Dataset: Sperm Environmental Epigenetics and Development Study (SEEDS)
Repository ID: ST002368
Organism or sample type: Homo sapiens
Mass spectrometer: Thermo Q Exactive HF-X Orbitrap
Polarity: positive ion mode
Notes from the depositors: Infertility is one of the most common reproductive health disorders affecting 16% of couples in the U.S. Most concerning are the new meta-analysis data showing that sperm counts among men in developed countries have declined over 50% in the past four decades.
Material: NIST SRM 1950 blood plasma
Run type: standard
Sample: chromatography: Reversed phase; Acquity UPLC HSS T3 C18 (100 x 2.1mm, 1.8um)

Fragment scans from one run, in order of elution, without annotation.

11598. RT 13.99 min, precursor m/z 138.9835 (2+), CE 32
m/z 55.7545/948 58.9191/945 164.0200/999.

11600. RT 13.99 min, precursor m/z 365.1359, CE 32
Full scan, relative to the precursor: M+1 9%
m/z 56.8925/16 80.9480/32 115.8837/17 123.0622/14 169.0123/16 181.0333/22 195.0504/17 202.8737/43 218.8672/78 220.8842/32 275.2881/16 318.9178/37 336.9332/155 365.1341/999.

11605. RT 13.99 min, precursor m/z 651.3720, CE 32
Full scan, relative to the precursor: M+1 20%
m/z 80.9476/40 475.3400/999 475.4637/18 651.3752/263.

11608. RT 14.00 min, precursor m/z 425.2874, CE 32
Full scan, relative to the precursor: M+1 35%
m/z 68.7951/35 132.1825/35 215.0882/400 217.1026/58 425.2909/999.

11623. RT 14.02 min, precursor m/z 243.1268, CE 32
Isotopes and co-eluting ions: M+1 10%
m/z 56.9651/70 71.9519/31 72.9601/21 84.9601/18 95.0856/12 99.0802/14 105.0341/16 196.9716/19 202.8736/15 211.1005/165 220.8845/32 229.0041/19 229.0690/30 229.1115/999 243.1295/146.

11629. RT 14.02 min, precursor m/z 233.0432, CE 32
m/z 56.9653/59 84.9599/204 99.0805/96 100.9910/98 127.0071/31 145.0163/23 155.0382/277 171.0062/41 173.0487/810 175.0004/38 183.0340/58 187.0003/60 189.0167/69 191.0595/156 201.0449/999 205.0103/106 219.0186/219 219.0598/67.

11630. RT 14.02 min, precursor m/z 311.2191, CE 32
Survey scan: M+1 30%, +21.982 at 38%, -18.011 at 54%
m/z 73.0468/9 80.9479/18 81.0693/10 82.9445/10 84.9597/24 95.0861/10 107.0526/9 146.9748/15 206.8655/10 207.8708/11 208.8830/16 209.8870/10 218.8685/13 225.0428/15 241.0382/12 250.8478/11 293.2079/13 311.2197/999.

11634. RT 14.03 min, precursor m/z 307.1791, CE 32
m/z 80.9480/55 81.0707/36 84.9604/55 202.8736/69 206.8883/59 211.1023/180 218.8687/82 220.8788/77 222.8841/67 229.1114/949 229.1615/54 243.1277/57 247.1217/999 261.0476/42 261.1386/104 265.1344/74 278.8502/52 307.1785/495.

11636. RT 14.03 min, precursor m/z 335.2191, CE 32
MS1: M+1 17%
m/z 335.1410/33 335.2188/999 335.4065/6.

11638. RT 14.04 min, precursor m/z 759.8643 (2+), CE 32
m/z 291.8071/78 397.9053/81 405.8705/106 423.8885/63 435.9221/99 437.9177/67 439.9156/425 440.9118/86 453.9252/105 584.9038/109 596.8975/179 597.8911/62 598.8908/999 599.8919/304 600.8935/81 612.8961/81 757.8640/245 920.8408/102.

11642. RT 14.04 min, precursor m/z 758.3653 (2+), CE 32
m/z 291.8042/104 405.8767/145 435.9251/146 437.9197/151 439.9182/392 440.9172/104 453.9276/131 584.8973/114 596.8990/392 597.8941/120 598.8905/999 599.8936/426 600.8858/105 612.8948/152 755.8707/160 916.8269/116 917.8370/167 918.8416/125.

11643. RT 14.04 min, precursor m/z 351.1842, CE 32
m/z 84.9601/66 195.0704/74 202.8734/293 213.0819/208 218.8683/322 220.8839/285 223.0644/100 231.0901/135 239.0958/81 241.0750/339 255.0914/81 267.0906/100 274.9778/100 285.1049/69 304.9399/291 322.9553/357 333.1697/215 351.1886/999.

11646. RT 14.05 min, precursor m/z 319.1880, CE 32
m/z 51.9403/94 67.9348/125 80.9472/59 84.9376/160 84.9595/114 102.9479/78 201.8656/171 202.8726/609 203.8768/143 216.8892/84 218.8678/699 219.8743/192 220.8837/999 221.8831/118 230.8694/55 234.8990/145 304.9378/311 305.9449/68.

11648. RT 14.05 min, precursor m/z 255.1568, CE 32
m/z 80.9483/120 84.9598/999 139.0735/152 146.9795/100 164.9874/172 183.0003/108 190.9698/134 191.0865/135 195.0002/302 196.9201/105 196.9573/153 208.9780/408 213.0100/552 222.9950/595 226.9837/348 231.0202/92 240.9397/135 241.0060/391.

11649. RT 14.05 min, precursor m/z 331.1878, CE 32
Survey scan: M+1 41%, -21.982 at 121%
m/z 57.0701/32 80.9474/28 81.8975/31 98.9847/244 174.9965/30 176.9897/37 296.9558/28 299.1525/37 331.1916/999.

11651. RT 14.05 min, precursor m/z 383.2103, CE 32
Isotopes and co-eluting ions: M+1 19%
m/z 80.9481/138 119.0865/74 150.0459/83 213.0807/111 241.0729/213 333.1768/219 351.1852/999 369.1913/369.

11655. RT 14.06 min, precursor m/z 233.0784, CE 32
m/z 56.9652/48 84.9597/196 99.0803/106 100.9912/108 155.0381/276 156.9922/35 171.0064/37 173.0486/835 175.0011/40 183.0338/71 187.0019/45 189.0155/77 191.0596/152 201.0448/999 205.0110/131 219.0282/236 219.0616/70 233.0778/94.

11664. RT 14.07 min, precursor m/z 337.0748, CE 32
m/z 80.9475/24 190.8732/40 201.8675/22 202.8738/76 208.8823/55 209.1158/47 218.8681/164 219.8709/21 220.8853/113 223.1292/23 248.8761/21 258.8643/32 290.9609/71 308.8952/33 308.9695/59 319.2331/21 322.9232/55 337.0776/999.

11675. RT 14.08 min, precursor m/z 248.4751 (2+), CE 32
m/z 80.9478/281 84.9599/198 99.0805/341 121.1015/291 152.9473/215 159.0665/274 170.9577/405 174.9028/237 184.8864/264 185.9980/210 188.9696/600 202.8956/977 202.9849/489 206.9798/249 216.0160/285 220.9062/999 220.9953/301 227.4536/224.

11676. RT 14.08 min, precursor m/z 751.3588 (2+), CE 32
m/z 214.3123/167 307.7997/208 437.9224/249 439.9143/670 453.9061/191 596.8923/343 598.8953/999 599.8829/387 757.8358/233 958.6769/207.

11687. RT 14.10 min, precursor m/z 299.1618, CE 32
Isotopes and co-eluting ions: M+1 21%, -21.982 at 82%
m/z 69.0699/44 74.9302/41 79.9122/36 84.9600/52 225.1402/41 242.7665/49 255.8578/70 270.8145/54 283.0398/74 285.0277/90 285.8610/39 299.1592/999.

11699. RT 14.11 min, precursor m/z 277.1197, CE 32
m/z 57.0704/98 72.9372/153 84.9599/107 95.0863/50 102.9489/52 179.1083/198 190.8706/148 191.8829/58 206.8683/66 208.8830/336 218.8688/72 224.8806/76 230.9195/61 235.1693/999 236.8790/69 248.9309/90 262.9360/54 277.1169/118.

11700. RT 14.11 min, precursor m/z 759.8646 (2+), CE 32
m/z 291.8047/78 397.9037/96 405.8701/105 435.9228/109 437.9188/74 439.9159/429 440.9171/70 453.9275/123 538.8673/64 584.9021/113 596.8959/181 597.9011/86 598.8911/999 599.8924/334 600.8838/79 612.8990/94 757.8641/268 920.8196/79.

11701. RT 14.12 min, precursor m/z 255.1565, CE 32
m/z 80.9481/125 84.9598/999 139.0731/158 146.9792/107 164.9889/215 166.9474/83 168.9255/114 183.0003/103 190.9682/164 194.9994/298 196.9573/210 208.9786/411 213.0100/552 222.9948/565 226.9836/294 231.0217/91 240.9391/153 241.0058/423.

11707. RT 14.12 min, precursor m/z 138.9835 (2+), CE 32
m/z 57.0634/863 63.8851/835 68.9647/901 77.8172/879 82.5180/825 111.3506/912 113.9427/862 117.5128/999 123.1862/865 132.6221/878 136.5352/841 159.2186/828 178.1786/920 189.8098/990 205.8225/954 247.4278/860 266.8254/856 269.4915/993.

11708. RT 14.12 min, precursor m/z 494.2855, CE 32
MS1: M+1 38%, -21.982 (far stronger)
m/z 54.9166/27 54.9233/18 80.9480/8 90.0288/8 241.8151/8 476.2789/14 494.2850/999.

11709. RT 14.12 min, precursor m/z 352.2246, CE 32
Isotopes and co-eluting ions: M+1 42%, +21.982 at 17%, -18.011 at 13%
m/z 79.0545/24 80.9485/24 82.0650/134 93.0706/40 95.0867/33 96.0809/25 203.8723/25 218.8671/29 219.8700/32 221.8849/40 229.0735/20 234.2211/37 236.2371/999 295.1209/21 305.9463/26 323.9528/46 339.1120/85 352.2244/35.

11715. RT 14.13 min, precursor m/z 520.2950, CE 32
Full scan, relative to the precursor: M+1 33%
m/z 80.9478/120 82.9447/94 125.9140/86 408.2623/99 470.2503/149 488.2680/999 506.2695/156.

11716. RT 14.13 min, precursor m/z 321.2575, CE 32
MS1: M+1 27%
m/z 84.9597/33 133.1021/26 159.1185/41 179.1249/74 197.1342/25 204.8701/43 206.8883/26 211.1495/73 213.1633/27 222.8822/45 225.1639/36 227.1818/32 239.1808/31 243.1270/25 261.1375/38 289.1592/31 308.9417/29 321.2607/999.

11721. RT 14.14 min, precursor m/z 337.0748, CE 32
m/z 195.0995/801 202.8732/149 209.1161/208 218.8669/244 220.8840/113 290.9626/121 308.9719/90 337.0768/999.

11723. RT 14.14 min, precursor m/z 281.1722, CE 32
m/z 57.0704/128 69.0703/185 80.9485/115 81.0699/135 83.0852/109 84.9600/190 95.0858/231 97.1008/102 107.0853/102 109.1009/129 165.0916/253 180.8868/129 208.8822/203 226.8921/129 281.1699/999.

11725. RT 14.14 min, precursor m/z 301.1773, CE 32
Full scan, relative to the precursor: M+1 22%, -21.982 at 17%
m/z 84.9597/75 155.0378/91 173.0491/134 175.0442/194 193.0560/135 212.1334/39 253.8677/49 254.8445/71 255.1262/71 269.0254/55 271.1665/896 271.2295/59 272.8575/50 273.1377/48 273.8561/40 287.0399/74 287.8700/73 301.1770/999.

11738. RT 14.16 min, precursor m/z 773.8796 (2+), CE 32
m/z 405.8770/120 435.9150/113 437.9240/154 439.9160/415 453.9189/104 584.9105/264 594.9008/128 596.8912/214 598.8911/999 599.9045/319 612.8975/115 743.8895/113 755.8652/150 757.8665/331 758.8503/132 771.8976/124 916.8475/353 917.8265/183.

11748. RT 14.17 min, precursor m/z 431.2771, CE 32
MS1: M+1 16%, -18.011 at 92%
m/z 431.0040/5 431.2772/999.

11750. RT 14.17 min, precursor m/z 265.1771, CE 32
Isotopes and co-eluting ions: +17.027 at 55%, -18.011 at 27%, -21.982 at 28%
m/z 57.0705/246 72.9373/338 84.9601/446 96.9379/344 146.9750/543 172.9756/269 176.9015/237 202.9851/607 206.8682/341 208.8854/590 220.9511/251 220.9975/694 223.1343/999 227.9536/735 232.9962/240 234.9592/476 236.9590/513 251.0064/471.

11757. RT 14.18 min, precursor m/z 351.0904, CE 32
m/z 80.9476/72 84.9593/138 200.8611/59 201.8674/82 202.8735/356 203.8806/64 218.8687/471 220.8833/346 253.1115/118 258.8599/79 263.0603/224 274.9780/126 281.0690/79 302.8022/61 304.9414/333 322.9558/545 336.9396/89 351.0900/999.

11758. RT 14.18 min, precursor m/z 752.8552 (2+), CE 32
m/z 201.8634/105 279.8079/134 297.8183/112 307.6423/114 405.8770/161 423.8896/97 439.9183/679 440.9201/168 552.8347/152 584.8841/112 598.8939/999 599.8871/398 600.8954/133 711.8166/159 757.8706/118 790.3964/126 817.8870/95 901.1122/116.

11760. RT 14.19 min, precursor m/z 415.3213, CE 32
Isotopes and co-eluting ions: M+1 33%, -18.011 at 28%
m/z 79.0545/448 80.9473/704 81.0701/408 91.0541/564 93.0699/346 95.0858/409 109.1030/297 121.1015/386 145.1004/310 356.2664/999.

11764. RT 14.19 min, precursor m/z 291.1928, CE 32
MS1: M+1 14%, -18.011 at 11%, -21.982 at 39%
m/z 72.9369/216 102.9488/167 176.0810/250 190.8734/207 201.8643/182 202.8745/224 203.8803/139 208.8837/434 218.8684/999 219.8718/274 220.8838/424 236.8770/132 249.1855/617 262.8277/240 262.9341/149 263.8256/136 273.1132/264 276.9466/190.

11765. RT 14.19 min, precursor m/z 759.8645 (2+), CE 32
m/z 291.8024/91 397.9035/80 405.8701/110 435.9219/82 437.9181/82 439.9162/443 440.9153/107 453.9228/111 584.9106/107 596.8990/171 597.8957/77 598.8905/999 599.8928/338 600.8922/96 612.8877/95 757.8673/238 759.8651/71 920.8358/83.

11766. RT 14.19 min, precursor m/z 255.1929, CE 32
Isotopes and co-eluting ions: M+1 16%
m/z 80.9480/12 84.9598/94 139.0730/12 146.9778/9 164.9885/24 168.9254/13 174.9902/13 190.9692/14 194.9991/23 196.9193/13 196.9570/22 208.9780/40 213.0103/40 222.9941/53 226.9834/25 240.9386/10 241.0048/44 255.1933/999.

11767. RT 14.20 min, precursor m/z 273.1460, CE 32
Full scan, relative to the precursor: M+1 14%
m/z 51.9404/42 67.9349/72 81.0310/55 84.9600/31 183.9138/25 184.9458/24 185.0573/999 201.8647/70 202.8736/104 203.0675/68 203.8824/63 212.9742/68 216.8893/27 218.8676/147 219.8754/97 220.8836/243 227.9734/27 258.9022/28.

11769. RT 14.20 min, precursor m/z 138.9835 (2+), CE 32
m/z 55.8816/770 62.6617/843 154.8637/999.

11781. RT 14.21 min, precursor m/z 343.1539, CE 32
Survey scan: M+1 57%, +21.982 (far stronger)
m/z 80.9479/92 105.0336/319 109.1499/52 163.0758/402 177.0523/999 240.2325/167 311.1342/63 329.1508/56.

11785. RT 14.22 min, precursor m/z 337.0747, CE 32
m/z 67.9352/38 181.0841/200 190.8722/35 201.8661/33 202.8721/143 208.8839/66 218.8681/266 219.8765/34 220.8845/157 236.8785/30 242.9065/35 258.8638/47 290.9601/81 308.8984/49 308.9727/81 319.2410/48 322.9221/76 337.0778/999.

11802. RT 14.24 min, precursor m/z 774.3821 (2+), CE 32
m/z 405.8742/158 435.9202/96 439.9164/417 440.9137/133 453.9239/115 584.9138/243 594.8966/94 596.8990/199 598.8918/999 599.8947/319 600.8967/85 612.9044/205 743.8710/107 757.8637/403 758.8546/134 771.8688/95 916.8473/276 917.8344/138.

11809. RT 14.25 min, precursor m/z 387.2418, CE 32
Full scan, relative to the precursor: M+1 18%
m/z 213.0797/15 229.0756/13 307.1927/34 319.1937/93 325.2058/12 337.2043/487 355.2153/958 373.2261/999.

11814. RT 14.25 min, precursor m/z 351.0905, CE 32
m/z 84.9386/56 201.8659/69 202.8745/259 203.8837/47 216.8893/46 218.8682/365 219.8721/58 220.8854/313 230.8687/52 234.9018/55 258.8627/72 274.9796/99 286.9294/46 304.9420/341 319.1980/75 322.9569/439 337.2117/52 351.0926/999.

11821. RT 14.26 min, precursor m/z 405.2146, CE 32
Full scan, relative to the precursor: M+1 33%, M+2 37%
m/z 145.0179/43 158.9960/77 170.9966/130 171.0286/45 173.0116/142 174.9915/92 177.0086/46 185.0126/60 189.0056/218 201.0426/117 203.0215/51 230.0459/96 262.0359/122 301.0974/51 371.1678/346 373.1873/999 389.1825/293 391.1971/693.

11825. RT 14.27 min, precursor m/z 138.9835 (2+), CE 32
m/z 74.9305/999.

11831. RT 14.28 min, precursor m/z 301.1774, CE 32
m/z 84.9591/183 147.1164/148 155.0369/304 173.0469/540 175.0449/753 184.8853/148 193.0524/459 240.2276/214 245.0785/999 254.8410/250 255.1121/169 255.8445/166 266.0797/152 272.8522/304 273.1317/164 273.8516/185 283.2426/214 287.8596/275.

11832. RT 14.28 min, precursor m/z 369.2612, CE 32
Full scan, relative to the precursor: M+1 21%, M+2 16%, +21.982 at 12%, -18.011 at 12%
m/z 80.9477/63 81.0708/35 95.0851/36 117.0881/26 147.1179/39 161.1332/42 245.0507/62 337.2090/110 355.2228/80 369.2641/999.

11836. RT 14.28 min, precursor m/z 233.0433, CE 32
m/z 56.9649/61 84.9597/202 99.0807/94 100.9914/87 115.0069/31 155.0380/260 156.9906/27 171.0065/42 173.0488/757 175.0014/39 183.0331/55 187.0018/45 189.0170/92 191.0590/159 201.0448/999 205.0108/119 219.0281/231 219.0596/60.

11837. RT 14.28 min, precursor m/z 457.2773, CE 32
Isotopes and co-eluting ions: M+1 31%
m/z 80.9476/87 202.8671/54 218.8654/63 289.7329/65 351.0354/55 457.2783/999.

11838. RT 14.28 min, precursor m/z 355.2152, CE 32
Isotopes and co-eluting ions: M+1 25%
m/z 80.9485/622 166.8262/351 190.0314/351 232.8902/358 319.2005/431 337.2039/999 341.2332/501.

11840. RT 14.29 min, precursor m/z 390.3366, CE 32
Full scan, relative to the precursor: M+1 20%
m/z 55.0565/334 67.0543/489 69.0705/494 79.0545/505 80.9484/405 81.0698/525 91.0544/799 93.0694/526 99.0443/999 105.0707/342 107.0855/523 119.0849/524 121.1014/334 149.0260/582 203.1806/524 217.8120/448 277.0977/442 331.2638/803.

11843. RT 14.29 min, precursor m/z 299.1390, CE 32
m/z 255.8624/999 285.0254/960.

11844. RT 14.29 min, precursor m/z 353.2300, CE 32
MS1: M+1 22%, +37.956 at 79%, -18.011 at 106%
m/z 64.0868/33 74.0967/37 80.9478/64 229.0728/57 266.9816/47 274.9831/52 306.9398/39 353.2325/999.

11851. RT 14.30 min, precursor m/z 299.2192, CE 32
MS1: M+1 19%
m/z 299.0554/13 299.1604/35 299.2194/999.

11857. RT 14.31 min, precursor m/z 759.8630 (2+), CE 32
m/z 307.8030/66 397.9053/84 405.8715/120 435.9225/89 437.9206/69 439.9151/421 440.9214/91 453.9305/84 584.9043/103 596.8958/154 597.8964/73 598.8917/999 599.8918/312 600.8892/75 612.9001/102 757.8664/258 759.8605/76 920.8422/78.

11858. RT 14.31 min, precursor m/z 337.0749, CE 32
m/z 91.0552/133 190.8729/163 201.8669/171 202.8747/487 208.8835/219 216.8909/111 218.8680/999 220.8842/556 235.0698/131 242.9032/157 253.0769/174 258.8630/150 279.0537/195 290.9607/319 302.7830/215 308.9031/293 308.9732/302 322.9218/188.

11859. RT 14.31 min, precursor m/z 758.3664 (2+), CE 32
m/z 405.8770/138 435.9206/120 437.9174/157 439.9162/411 440.9195/84 453.9298/136 584.8993/124 596.8970/376 597.8925/121 598.8904/999 599.8939/366 600.8846/81 612.8912/115 613.9057/90 755.8718/131 916.8533/88 917.8325/133 918.8268/114.

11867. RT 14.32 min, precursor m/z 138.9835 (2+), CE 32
m/z 53.3128/979 93.5579/964 142.4117/999.

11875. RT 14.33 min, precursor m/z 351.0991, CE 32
m/z 67.9348/114 79.9033/68 80.9485/78 91.0545/150 173.0122/97 201.8657/95 202.8730/627 218.8688/663 220.8836/634 234.9004/108 258.8634/107 264.1309/67 272.9825/98 274.9811/185 304.9428/698 319.1485/225 322.9561/999.

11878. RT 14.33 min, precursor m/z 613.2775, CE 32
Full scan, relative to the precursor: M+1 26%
m/z 55.0650/120 73.9137/100 78.0991/118 80.9476/188 301.1430/191 335.1250/999 437.2647/198 467.9068/132.

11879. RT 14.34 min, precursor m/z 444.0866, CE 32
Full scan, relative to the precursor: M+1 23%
m/z 55.9349/112 80.9484/44 91.0543/999 105.0337/238 140.0562/41 165.9720/74 221.9603/442 232.0155/44 239.9717/215 266.9601/96 278.0233/353 296.0334/62.

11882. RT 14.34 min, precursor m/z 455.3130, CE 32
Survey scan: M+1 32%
m/z 91.0539/999 190.8734/478 201.8664/431 203.8803/893 367.8318/525 411.8642/815.

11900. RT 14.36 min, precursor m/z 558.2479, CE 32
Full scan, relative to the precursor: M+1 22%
m/z 80.9481/39 142.9118/24 142.9167/12 142.9386/999 142.9645/29 302.7815/22 368.3104/22 438.2984/383 460.2793/61.

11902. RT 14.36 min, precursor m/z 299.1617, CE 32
m/z 84.9600/144 95.0861/105 154.0014/111 155.1432/141 238.8211/142 255.8599/210 270.8143/151 281.0538/92 283.0519/209 285.0306/271 299.1576/999.

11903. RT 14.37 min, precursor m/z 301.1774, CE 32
m/z 175.0438/641 245.0782/999.

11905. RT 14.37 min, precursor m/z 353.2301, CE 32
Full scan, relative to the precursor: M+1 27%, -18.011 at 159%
m/z 80.9480/825 84.9598/999 174.8919/544 220.8728/573 266.9799/711 303.7225/663 324.9529/763.

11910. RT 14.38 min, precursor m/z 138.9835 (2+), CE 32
m/z 56.8760/758 120.5798/999.

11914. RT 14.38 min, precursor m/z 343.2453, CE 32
m/z 57.0703/16 71.0854/9 83.0852/6 149.0236/17 231.0045/55 240.2325/9 249.0165/6 283.2629/134 284.2665/584 343.2448/999.

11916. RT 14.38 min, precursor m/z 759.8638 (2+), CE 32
m/z 307.8036/59 397.9038/82 405.8740/120 435.9190/96 437.9157/79 439.9147/394 440.9158/97 453.9276/101 584.9097/102 596.8959/180 597.9016/85 598.8909/999 599.8905/279 600.8917/61 612.8943/74 757.8617/258 759.8585/66 920.8356/76.
